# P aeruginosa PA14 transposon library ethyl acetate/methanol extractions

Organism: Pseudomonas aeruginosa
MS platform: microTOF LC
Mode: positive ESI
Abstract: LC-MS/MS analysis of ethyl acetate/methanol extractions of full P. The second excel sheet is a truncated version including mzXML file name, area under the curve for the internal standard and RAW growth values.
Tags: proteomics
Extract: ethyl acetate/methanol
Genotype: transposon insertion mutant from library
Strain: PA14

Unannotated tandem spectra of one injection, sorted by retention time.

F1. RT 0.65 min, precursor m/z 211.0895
211.090 (83), 197.061 (8), 196.065 (22), 195.115 (8), 192.117 (8), 183.092 (27), 170.965 (9), 168.979 (9), 168.069 (100), 156.061 (8), 129.067 (8), 116.926 (8), 84.955 (7), 70.061 (9)

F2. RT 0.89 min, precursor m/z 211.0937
206.073 (10), 196.065 (37), 194.999 (9), 184.092 (9), 183.090 (68), 182.995 (9), 174.980 (11), 168.066 (100), 147.054 (14), 142.988 (28), 142.050 (11), 141.089 (9), 124.972 (15), 114.043 (10)

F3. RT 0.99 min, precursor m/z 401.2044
354.875 (7), 303.140 (17), 302.133 (100), 290.906 (6), 272.139 (6), 250.999 (6), 217.122 (7), 213.253 (8), 205.081 (19), 191.067 (6), 169.134 (17), 155.082 (20), 148.066 (9), 86.102 (6)

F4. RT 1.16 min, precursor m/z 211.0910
206.073 (10), 197.069 (8), 196.064 (30), 188.976 (7), 183.093 (14), 176.984 (9), 169.061 (10), 168.069 (100), 142.990 (10), 140.044 (7), 116.933 (11), 110.075 (8), 105.045 (9), 99.064 (9)

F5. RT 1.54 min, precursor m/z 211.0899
211.089 (93), 197.063 (14), 196.062 (27), 183.094 (38), 182.082 (7), 181.074 (7), 169.067 (8), 168.067 (100), 166.033 (8), 165.139 (7), 145.043 (10), 142.986 (11), 140.044 (12), 98.061 (10)

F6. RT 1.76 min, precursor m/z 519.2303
309.176 (13), 302.134 (27), 277.103 (21), 259.102 (27), 242.094 (13), 241.083 (36), 233.067 (22), 223.077 (13), 215.138 (100), 197.993 (12), 197.130 (59), 148.060 (34), 129.103 (13), 86.098 (21)

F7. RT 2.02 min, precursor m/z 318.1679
301.173 (30), 300.170 (100), 282.152 (11), 255.115 (23), 244.164 (21), 227.118 (43), 217.135 (11), 181.097 (23), 153.101 (14), 147.114 (12), 130.068 (10), 125.073 (17), 120.080 (12), 70.068 (26)

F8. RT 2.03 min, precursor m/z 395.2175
363.181 (15), 339.205 (21), 266.125 (71), 250.093 (13), 249.097 (25), 244.166 (19), 221.110 (18), 217.120 (40), 215.138 (11), 211.134 (14), 204.080 (11), 156.093 (13), 155.094 (100), 110.071 (77)

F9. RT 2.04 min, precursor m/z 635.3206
635.317 (41), 571.326 (39), 409.200 (20), 394.166 (19), 392.170 (41), 391.240 (35), 341.184 (30), 328.159 (56), 295.118 (19), 255.121 (32), 245.091 (24), 244.160 (100), 209.089 (21), 181.096 (63)

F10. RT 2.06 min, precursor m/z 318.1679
301.172 (42), 300.169 (100), 255.114 (12), 244.167 (21), 227.121 (18), 217.139 (12), 181.100 (12), 153.098 (13), 147.111 (12), 131.068 (10), 130.068 (12), 125.070 (10), 120.083 (16), 70.068 (12)

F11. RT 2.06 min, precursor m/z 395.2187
363.184 (22), 296.163 (15), 266.126 (100), 249.103 (36), 248.120 (17), 235.124 (14), 221.102 (13), 217.119 (70), 183.150 (23), 176.084 (12), 155.094 (60), 111.081 (14), 110.074 (78), 70.065 (22)

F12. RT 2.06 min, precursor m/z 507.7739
491.240 (16), 474.211 (36), 363.178 (35), 346.157 (20), 345.169 (23), 314.169 (54), 266.122 (29), 246.119 (14), 237.118 (21), 235.118 (21), 217.117 (100), 191.079 (21), 155.093 (18), 110.074 (24)

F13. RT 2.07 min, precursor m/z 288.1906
257.085 (9), 232.111 (7), 224.150 (8), 215.142 (10), 197.131 (13), 182.074 (8), 179.128 (7), 175.105 (25), 157.098 (13), 148.107 (8), 143.117 (11), 120.078 (14), 86.097 (100), 72.083 (8)

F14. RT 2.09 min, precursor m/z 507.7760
491.233 (17), 474.210 (33), 363.180 (31), 346.155 (17), 345.166 (23), 328.181 (14), 314.171 (59), 266.126 (40), 237.116 (14), 217.119 (100), 208.108 (14), 191.082 (13), 155.093 (14), 110.073 (18)

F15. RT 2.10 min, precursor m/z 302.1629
244.124 (38), 233.130 (100), 227.102 (70), 198.129 (35), 197.128 (75), 169.133 (89), 147.075 (24), 137.075 (18), 136.077 (81), 130.050 (19), 98.061 (16), 84.046 (34), 72.087 (16), 70.070 (29)

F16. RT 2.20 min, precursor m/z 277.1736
264.209 (13), 244.122 (20), 227.103 (20), 211.144 (56), 184.150 (16), 183.152 (100), 169.133 (42), 165.140 (14), 147.074 (19), 130.051 (17), 98.065 (12), 86.097 (11), 84.050 (13), 70.068 (32)

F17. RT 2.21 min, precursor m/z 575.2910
558.291 (22), 530.290 (64), 447.256 (62), 428.210 (100), 350.201 (22), 331.166 (57), 304.196 (42), 245.130 (98), 244.129 (41), 226.117 (50), 217.132 (60), 213.120 (26), 120.084 (42), 70.065 (27)

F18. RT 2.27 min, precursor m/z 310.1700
244.167 (100), 244.070 (11), 241.093 (15), 227.140 (10), 226.155 (18), 217.129 (23), 209.122 (12), 189.069 (14), 183.142 (10), 179.110 (11), 147.114 (36), 129.098 (12), 120.081 (21), 70.070 (27)

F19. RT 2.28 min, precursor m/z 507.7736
491.237 (31), 474.209 (33), 364.187 (28), 363.177 (50), 314.169 (75), 312.190 (36), 266.127 (43), 229.155 (34), 226.120 (26), 217.121 (100), 209.092 (25), 195.113 (25), 191.084 (44), 155.095 (33)

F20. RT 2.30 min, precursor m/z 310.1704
300.160 (12), 245.162 (13), 244.164 (100), 227.147 (15), 226.159 (25), 217.130 (51), 211.083 (19), 148.115 (13), 147.113 (40), 130.092 (22), 120.084 (36), 104.054 (32), 84.083 (16), 70.067 (34)

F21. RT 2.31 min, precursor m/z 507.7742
474.211 (34), 363.176 (58), 346.157 (23), 345.168 (34), 318.152 (31), 314.173 (92), 266.128 (34), 249.101 (23), 237.118 (28), 235.116 (30), 217.119 (100), 209.093 (23), 191.083 (22), 155.092 (39)

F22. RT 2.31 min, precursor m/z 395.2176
328.138 (22), 322.170 (27), 320.041 (12), 266.124 (100), 251.088 (12), 249.102 (15), 229.145 (33), 221.106 (24), 217.118 (31), 203.088 (12), 168.101 (18), 166.076 (12), 155.092 (44), 110.073 (35)

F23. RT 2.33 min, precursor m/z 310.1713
300.177 (9), 245.161 (30), 244.164 (100), 226.152 (15), 217.133 (70), 209.127 (9), 198.118 (7), 147.113 (54), 130.089 (27), 129.103 (24), 120.082 (39), 104.053 (9), 84.082 (17), 70.068 (47)

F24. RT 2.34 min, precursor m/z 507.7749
491.232 (13), 474.209 (33), 363.179 (26), 346.150 (17), 345.171 (17), 328.689 (14), 318.152 (13), 314.173 (64), 266.128 (32), 237.116 (16), 226.118 (13), 217.117 (100), 191.079 (25), 155.093 (21)

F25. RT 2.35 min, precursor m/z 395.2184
345.163 (26), 339.209 (21), 267.125 (27), 266.127 (100), 249.097 (30), 248.115 (22), 235.112 (23), 222.055 (21), 217.118 (46), 207.124 (22), 183.149 (20), 155.092 (46), 136.080 (25), 110.071 (31)

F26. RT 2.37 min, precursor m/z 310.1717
300.165 (15), 245.160 (12), 244.166 (100), 227.144 (8), 226.155 (29), 218.137 (14), 217.135 (63), 147.113 (52), 130.085 (30), 129.105 (14), 120.082 (52), 104.054 (16), 84.083 (21), 70.067 (46)

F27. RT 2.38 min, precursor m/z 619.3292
619.326 (21), 391.240 (16), 376.169 (34), 358.153 (9), 330.173 (10), 245.141 (9), 244.166 (100), 229.105 (25), 226.154 (22), 217.136 (9), 201.103 (16), 147.113 (27), 120.085 (9), 104.055 (10)

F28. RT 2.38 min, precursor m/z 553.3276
440.253 (20), 343.192 (15), 326.179 (18), 325.189 (22), 309.142 (22), 308.160 (12), 267.139 (18), 245.113 (15), 244.129 (53), 230.117 (14), 229.154 (100), 212.105 (64), 211.148 (27), 183.150 (27)

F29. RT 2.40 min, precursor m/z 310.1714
300.173 (25), 245.171 (23), 244.167 (100), 226.153 (10), 217.133 (65), 181.099 (13), 147.113 (44), 130.086 (9), 129.104 (10), 121.085 (12), 120.082 (72), 115.093 (12), 84.083 (22), 70.067 (17)

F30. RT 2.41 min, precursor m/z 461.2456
361.203 (6), 360.192 (30), 264.142 (10), 263.141 (45), 230.159 (13), 229.155 (100), 205.097 (28), 197.128 (12), 183.148 (11), 169.132 (20), 158.096 (10), 157.097 (55), 129.103 (6), 70.066 (11)

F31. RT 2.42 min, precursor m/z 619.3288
452.219 (15), 378.169 (11), 376.172 (20), 300.154 (17), 245.125 (20), 244.165 (100), 229.114 (18), 226.161 (15), 217.136 (22), 181.095 (12), 147.110 (16), 120.083 (18), 110.075 (18), 104.053 (17)

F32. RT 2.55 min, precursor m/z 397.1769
382.127 (44), 381.135 (25), 364.117 (25), 315.123 (26), 297.116 (100), 292.133 (24), 285.113 (25), 268.062 (33), 259.106 (33), 251.037 (25), 250.048 (40), 239.110 (27), 229.157 (46), 222.053 (25)

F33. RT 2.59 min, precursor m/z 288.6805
251.151 (30), 229.117 (9), 224.163 (14), 223.157 (89), 186.087 (9), 179.138 (29), 178.134 (83), 149.008 (10), 120.083 (10), 116.070 (15), 111.078 (16), 110.073 (100), 95.058 (9), 70.072 (14)

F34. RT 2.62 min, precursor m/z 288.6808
252.151 (9), 251.157 (40), 246.076 (10), 224.158 (22), 223.155 (47), 206.127 (29), 179.140 (10), 178.135 (58), 161.053 (11), 117.078 (16), 116.071 (33), 110.073 (100), 84.062 (9), 70.068 (35)

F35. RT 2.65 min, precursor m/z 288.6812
252.157 (7), 251.152 (31), 224.156 (13), 223.157 (92), 206.132 (11), 179.136 (13), 178.134 (82), 166.063 (5), 116.076 (35), 111.078 (8), 110.073 (100), 86.097 (11), 83.061 (8), 70.064 (9)

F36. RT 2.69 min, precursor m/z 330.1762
299.161 (20), 298.150 (58), 270.163 (52), 245.128 (53), 227.119 (22), 218.139 (19), 217.135 (100), 170.099 (25), 169.099 (61), 141.101 (62), 120.080 (35), 84.047 (21), 72.084 (24), 70.068 (19)

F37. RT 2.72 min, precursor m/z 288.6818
251.151 (22), 224.156 (10), 223.156 (47), 206.131 (6), 179.137 (7), 178.134 (55), 155.089 (3), 116.072 (24), 111.075 (8), 110.074 (100), 95.061 (11), 86.097 (9), 83.060 (8), 70.065 (9)

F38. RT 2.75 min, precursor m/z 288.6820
251.151 (32), 233.149 (4), 224.158 (4), 223.157 (52), 206.129 (5), 193.132 (6), 179.140 (6), 178.135 (60), 116.072 (10), 111.076 (6), 110.073 (100), 95.058 (5), 86.096 (12), 70.067 (7)

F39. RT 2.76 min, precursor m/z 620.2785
361.198 (11), 360.191 (25), 340.138 (14), 263.139 (21), 261.096 (39), 246.136 (14), 245.131 (43), 233.095 (21), 217.135 (100), 185.101 (16), 183.150 (14), 181.078 (17), 167.082 (19), 70.066 (11)

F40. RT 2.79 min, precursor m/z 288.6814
251.151 (22), 224.158 (11), 223.155 (100), 212.018 (9), 206.127 (15), 179.138 (18), 178.135 (63), 160.076 (8), 116.070 (33), 111.071 (12), 110.072 (99), 95.061 (9), 93.043 (11), 70.065 (12)

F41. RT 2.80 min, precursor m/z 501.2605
365.222 (24), 337.227 (26), 302.152 (16), 301.195 (29), 261.123 (30), 253.137 (17), 252.138 (19), 240.167 (20), 230.116 (100), 229.112 (16), 213.093 (25), 183.150 (24), 155.082 (37), 136.079 (15)

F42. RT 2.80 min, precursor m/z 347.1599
319.141 (18), 310.150 (100), 301.152 (18), 272.129 (24), 271.126 (18), 266.949 (15), 258.110 (16), 253.113 (21), 224.102 (22), 194.115 (21), 147.046 (14), 136.075 (32), 119.052 (29), 91.056 (30)

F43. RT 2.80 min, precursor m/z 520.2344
511.716 (26), 476.733 (16), 476.232 (56), 475.731 (100), 453.701 (18), 430.686 (25), 394.696 (43), 394.199 (38), 392.185 (18), 391.681 (76), 349.149 (15), 310.155 (24), 272.134 (23), 136.074 (21)

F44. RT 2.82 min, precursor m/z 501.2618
337.226 (32), 261.122 (21), 252.137 (19), 245.129 (26), 240.168 (14), 233.129 (34), 230.116 (100), 229.095 (24), 217.135 (29), 213.088 (35), 183.149 (50), 155.083 (38), 136.075 (27), 70.067 (17)

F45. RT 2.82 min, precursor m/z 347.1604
324.140 (30), 323.147 (28), 319.152 (37), 310.152 (91), 301.141 (29), 300.143 (67), 272.133 (100), 271.128 (41), 267.116 (42), 219.085 (28), 197.061 (30), 147.041 (27), 136.078 (59), 91.056 (39)

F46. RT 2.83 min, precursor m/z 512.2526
502.267 (28), 405.201 (26), 394.700 (16), 386.201 (17), 383.699 (16), 359.205 (65), 337.207 (22), 261.120 (43), 230.118 (42), 218.142 (15), 217.134 (47), 183.151 (39), 155.079 (27), 136.076 (100)

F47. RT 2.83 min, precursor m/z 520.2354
511.722 (22), 476.728 (24), 476.227 (77), 475.728 (100), 430.690 (15), 422.203 (25), 394.696 (40), 394.192 (55), 393.198 (18), 392.184 (46), 391.682 (64), 338.655 (15), 310.150 (17), 272.131 (24)

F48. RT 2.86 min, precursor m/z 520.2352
511.713 (22), 476.227 (49), 475.726 (100), 462.722 (20), 422.202 (24), 394.187 (27), 392.179 (18), 391.681 (61), 372.679 (22), 310.146 (21), 301.146 (22), 272.136 (23), 229.155 (17), 136.077 (40)

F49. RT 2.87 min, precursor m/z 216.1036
216.101 (17), 199.097 (23), 198.090 (100), 186.052 (11), 184.071 (32), 183.068 (38), 182.102 (13), 172.076 (29), 171.067 (11), 170.060 (26), 162.056 (19), 160.079 (11), 159.069 (31), 105.032 (9)

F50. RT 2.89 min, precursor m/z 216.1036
200.106 (13), 199.100 (23), 198.093 (100), 186.092 (14), 184.075 (36), 183.070 (34), 180.076 (11), 172.076 (33), 171.067 (18), 170.061 (13), 162.055 (12), 159.069 (18), 158.058 (11), 154.061 (16)

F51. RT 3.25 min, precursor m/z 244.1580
210.085 (15), 193.923 (15), 190.081 (15), 185.082 (25), 184.071 (30), 181.095 (16), 176.061 (16), 174.054 (23), 172.079 (18), 160.072 (32), 159.069 (100), 158.061 (22), 146.066 (14), 140.044 (15)

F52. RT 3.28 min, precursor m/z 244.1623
242.152 (42), 198.096 (21), 185.081 (27), 183.064 (26), 177.035 (14), 174.085 (13), 172.078 (25), 162.050 (15), 161.053 (15), 160.068 (46), 159.068 (100), 158.062 (35), 130.070 (28), 109.962 (16)

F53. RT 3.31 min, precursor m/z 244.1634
210.091 (36), 201.922 (12), 198.082 (13), 194.066 (10), 186.088 (16), 184.074 (24), 177.052 (10), 176.066 (12), 172.080 (13), 162.055 (15), 160.070 (20), 159.068 (100), 158.057 (56), 143.085 (11)

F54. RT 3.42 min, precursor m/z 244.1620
242.160 (16), 226.123 (17), 212.110 (28), 198.091 (19), 197.088 (19), 186.049 (16), 184.079 (33), 179.063 (15), 173.079 (34), 172.077 (43), 160.070 (29), 159.068 (100), 158.062 (45), 145.051 (17)

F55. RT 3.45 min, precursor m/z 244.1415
242.152 (35), 216.102 (35), 213.108 (18), 212.105 (39), 185.086 (17), 184.074 (46), 183.067 (27), 176.067 (41), 175.058 (28), 172.076 (77), 162.055 (50), 159.068 (100), 158.060 (55), 146.060 (18)

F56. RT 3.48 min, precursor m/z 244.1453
242.156 (11), 212.103 (15), 197.083 (8), 185.084 (14), 184.075 (48), 183.072 (8), 173.082 (20), 172.077 (25), 170.058 (7), 160.069 (24), 159.067 (100), 158.060 (18), 130.068 (15), 120.041 (9)

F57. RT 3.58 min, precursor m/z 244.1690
244.171 (100), 242.156 (7), 239.935 (4), 186.087 (9), 185.085 (13), 184.074 (24), 177.910 (5), 175.073 (4), 172.075 (27), 160.064 (5), 159.069 (58), 156.085 (4), 146.059 (7), 130.061 (5)

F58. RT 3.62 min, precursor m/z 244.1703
244.170 (100), 242.156 (20), 186.088 (13), 185.081 (13), 184.076 (30), 182.926 (3), 181.078 (3), 173.078 (8), 172.078 (15), 162.058 (6), 160.072 (8), 159.068 (72), 145.059 (6), 130.068 (6)

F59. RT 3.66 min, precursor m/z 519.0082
447.002 (6), 443.196 (6), 430.249 (4), 395.481 (6), 376.980 (6), 288.194 (4), 265.160 (4), 261.167 (17), 260.165 (100), 258.154 (13), 197.132 (7), 172.067 (5), 162.050 (5), 114.111 (5)

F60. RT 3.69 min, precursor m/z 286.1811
286.180 (100), 270.184 (32), 268.158 (18), 240.135 (15), 199.102 (18), 198.091 (56), 185.083 (18), 184.076 (64), 183.068 (21), 175.059 (14), 174.054 (15), 172.078 (29), 159.072 (74), 158.062 (17)

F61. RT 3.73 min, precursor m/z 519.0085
274.188 (4), 267.104 (6), 261.171 (14), 260.164 (100), 259.150 (6), 258.144 (20), 247.096 (6), 245.176 (6), 237.198 (6), 201.125 (4), 199.079 (4), 159.066 (6), 123.119 (6), 120.041 (6)

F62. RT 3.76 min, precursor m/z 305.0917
305.091 (9), 287.181 (20), 286.179 (100), 226.114 (10), 216.102 (9), 212.107 (12), 202.085 (7), 198.088 (17), 188.065 (8), 183.070 (10), 176.072 (16), 172.075 (15), 159.064 (25), 145.051 (7)

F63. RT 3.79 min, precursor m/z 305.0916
288.195 (13), 287.179 (31), 286.181 (100), 268.179 (9), 212.090 (15), 204.876 (9), 198.097 (15), 186.062 (12), 184.076 (13), 177.010 (10), 176.071 (9), 174.054 (9), 168.085 (9), 159.067 (34)

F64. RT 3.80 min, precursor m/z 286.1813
286.182 (62), 270.186 (100), 240.136 (9), 226.120 (12), 212.111 (15), 199.099 (18), 198.093 (22), 186.058 (22), 184.074 (46), 183.066 (19), 175.060 (11), 174.052 (9), 172.076 (33), 159.069 (73)

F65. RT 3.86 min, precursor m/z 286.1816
286.182 (100), 270.188 (20), 199.097 (39), 198.092 (52), 188.072 (13), 186.085 (15), 185.082 (26), 184.074 (29), 183.068 (25), 175.064 (24), 172.077 (17), 159.068 (55), 158.058 (21), 146.059 (16)

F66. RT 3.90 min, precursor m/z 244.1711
244.171 (100), 242.154 (21), 198.090 (2), 186.090 (6), 185.081 (10), 184.076 (21), 173.082 (2), 172.075 (16), 168.080 (4), 160.068 (7), 159.068 (45), 158.058 (3), 130.059 (2)

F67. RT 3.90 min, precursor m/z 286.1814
286.180 (95), 240.138 (18), 212.109 (11), 198.089 (100), 188.070 (14), 186.087 (32), 185.083 (16), 184.074 (51), 183.075 (17), 174.055 (17), 172.078 (34), 162.058 (23), 159.067 (67), 158.057 (11)

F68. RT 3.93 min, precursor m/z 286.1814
286.180 (100), 240.138 (14), 199.097 (10), 198.090 (60), 186.057 (14), 185.079 (10), 184.076 (39), 183.070 (19), 172.078 (13), 162.056 (10), 160.072 (9), 159.069 (58), 158.058 (16), 118.066 (8)

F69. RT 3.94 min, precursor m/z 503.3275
420.350 (3), 409.153 (3), 261.171 (7), 260.162 (65), 245.168 (13), 244.170 (100), 242.156 (9), 186.087 (3), 184.118 (3), 168.010 (3)

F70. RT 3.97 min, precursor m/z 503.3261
355.057 (7), 343.148 (6), 275.313 (7), 274.183 (6), 271.929 (6), 261.172 (8), 260.164 (68), 252.922 (6), 246.166 (11), 245.177 (23), 244.171 (100), 162.054 (6), 159.062 (6), 70.061 (6)

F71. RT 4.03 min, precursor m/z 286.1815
286.180 (100), 240.137 (12), 199.095 (21), 198.093 (70), 188.071 (12), 186.084 (16), 185.082 (31), 184.075 (77), 183.066 (21), 175.062 (16), 172.076 (31), 162.055 (23), 159.068 (49), 158.058 (23)

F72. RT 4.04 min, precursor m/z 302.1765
302.175 (67), 300.181 (24), 286.178 (55), 269.924 (30), 256.170 (26), 214.085 (46), 201.078 (34), 186.053 (100), 176.069 (51), 175.062 (29), 160.072 (20), 159.070 (64), 158.058 (38), 146.061 (20)

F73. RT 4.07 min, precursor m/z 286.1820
286.180 (100), 212.108 (16), 199.094 (15), 198.091 (68), 188.071 (13), 185.081 (14), 184.075 (59), 183.068 (19), 176.071 (12), 175.062 (20), 172.079 (17), 162.057 (24), 159.069 (52), 146.059 (13)

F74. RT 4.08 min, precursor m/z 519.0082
472.807 (5), 412.442 (6), 374.805 (10), 359.865 (11), 330.386 (9), 286.163 (5), 264.195 (6), 261.167 (14), 260.163 (100), 258.180 (16), 253.064 (6), 183.107 (9), 180.975 (8), 160.076 (8)

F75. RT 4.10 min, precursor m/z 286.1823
286.181 (100), 226.125 (12), 212.106 (11), 198.092 (68), 185.082 (22), 184.076 (73), 183.064 (32), 175.061 (12), 174.056 (11), 172.077 (31), 162.057 (18), 160.078 (11), 159.070 (49), 158.060 (17)

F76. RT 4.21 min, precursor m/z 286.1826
286.181 (100), 240.138 (11), 226.121 (8), 199.096 (11), 198.092 (57), 186.080 (9), 185.082 (17), 184.077 (64), 183.067 (21), 172.077 (14), 162.056 (15), 160.074 (8), 159.069 (51), 158.060 (14)

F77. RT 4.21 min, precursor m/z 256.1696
252.951 (24), 207.926 (18), 191.949 (13), 188.068 (27), 187.056 (15), 186.057 (53), 184.076 (68), 175.064 (23), 173.086 (21), 172.082 (17), 162.044 (15), 160.076 (20), 159.068 (100), 145.051 (13)

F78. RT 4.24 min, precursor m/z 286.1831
286.181 (100), 240.138 (7), 212.107 (11), 199.096 (13), 198.092 (64), 185.084 (12), 184.076 (55), 183.068 (17), 176.071 (7), 172.076 (13), 162.056 (15), 160.074 (9), 159.069 (38), 158.061 (13)

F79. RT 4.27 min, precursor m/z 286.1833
286.181 (100), 240.141 (8), 212.108 (12), 199.096 (12), 198.092 (66), 185.083 (16), 184.076 (64), 183.068 (18), 175.063 (11), 172.076 (27), 162.055 (16), 160.074 (10), 159.069 (42), 158.061 (17)

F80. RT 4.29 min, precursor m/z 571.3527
441.346 (3), 363.101 (3), 288.197 (11), 287.179 (10), 286.924 (5), 286.182 (100), 261.158 (3), 198.094 (3), 183.090 (3), 175.833 (3), 162.058 (4)

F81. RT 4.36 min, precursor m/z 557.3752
374.805 (4), 365.802 (4), 365.290 (4), 289.196 (6), 288.197 (31), 287.182 (11), 286.180 (41), 284.161 (4), 273.205 (6), 272.203 (39), 271.186 (26), 270.185 (100), 198.064 (4), 159.070 (6)

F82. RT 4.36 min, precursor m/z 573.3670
511.042 (4), 445.144 (5), 382.807 (5), 375.385 (5), 290.189 (3), 289.196 (14), 288.191 (38), 287.182 (18), 286.178 (100), 271.193 (5), 245.097 (4), 226.116 (5), 171.073 (3), 158.058 (3)

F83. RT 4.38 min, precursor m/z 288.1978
288.197 (100), 286.180 (28), 199.097 (6), 198.092 (22), 186.090 (13), 184.077 (17), 183.068 (5), 175.063 (5), 173.080 (4), 172.076 (16), 162.055 (12), 160.072 (7), 159.069 (53), 158.060 (8)

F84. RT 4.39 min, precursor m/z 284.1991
240.138 (27), 226.126 (15), 212.107 (23), 199.096 (22), 198.093 (100), 185.085 (25), 184.077 (81), 183.068 (26), 175.064 (15), 172.077 (40), 162.055 (13), 160.075 (17), 159.068 (57), 158.060 (42)

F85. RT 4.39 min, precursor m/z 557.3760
337.913 (3), 289.202 (9), 288.196 (32), 287.185 (11), 286.282 (3), 286.179 (48), 272.200 (43), 271.196 (19), 270.184 (100), 249.236 (3), 198.091 (5), 175.056 (4), 159.068 (8), 158.058 (3)

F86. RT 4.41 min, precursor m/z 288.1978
288.197 (100), 286.181 (45), 199.095 (7), 198.092 (39), 186.089 (15), 185.082 (9), 184.076 (35), 183.069 (9), 175.064 (6), 172.077 (19), 162.055 (18), 160.073 (7), 159.069 (68), 158.060 (15)

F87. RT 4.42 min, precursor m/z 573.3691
289.200 (8), 288.196 (50), 287.183 (23), 286.181 (100), 198.088 (4)

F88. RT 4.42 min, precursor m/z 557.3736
459.500 (3), 289.198 (4), 288.195 (31), 287.183 (14), 286.181 (91), 273.212 (11), 272.205 (46), 271.188 (32), 270.185 (100), 269.264 (3), 185.081 (8), 172.075 (3), 159.074 (3)

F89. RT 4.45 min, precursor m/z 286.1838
286.182 (100), 240.139 (9), 226.124 (8), 212.107 (10), 199.095 (15), 198.092 (73), 186.081 (9), 185.083 (15), 184.077 (63), 183.069 (17), 172.076 (21), 162.055 (13), 159.069 (53), 158.060 (20)

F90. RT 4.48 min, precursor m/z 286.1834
286.181 (66), 226.126 (7), 199.097 (10), 198.092 (51), 186.088 (26), 185.082 (13), 184.076 (46), 183.069 (14), 175.063 (9), 172.075 (33), 162.056 (29), 160.072 (10), 159.069 (100), 158.062 (15)

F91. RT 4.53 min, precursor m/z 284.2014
284.200 (64), 212.110 (23), 198.092 (71), 186.080 (27), 185.081 (37), 184.077 (48), 183.068 (14), 175.063 (20), 173.083 (18), 172.076 (32), 162.058 (13), 160.074 (21), 159.069 (100), 158.062 (13)
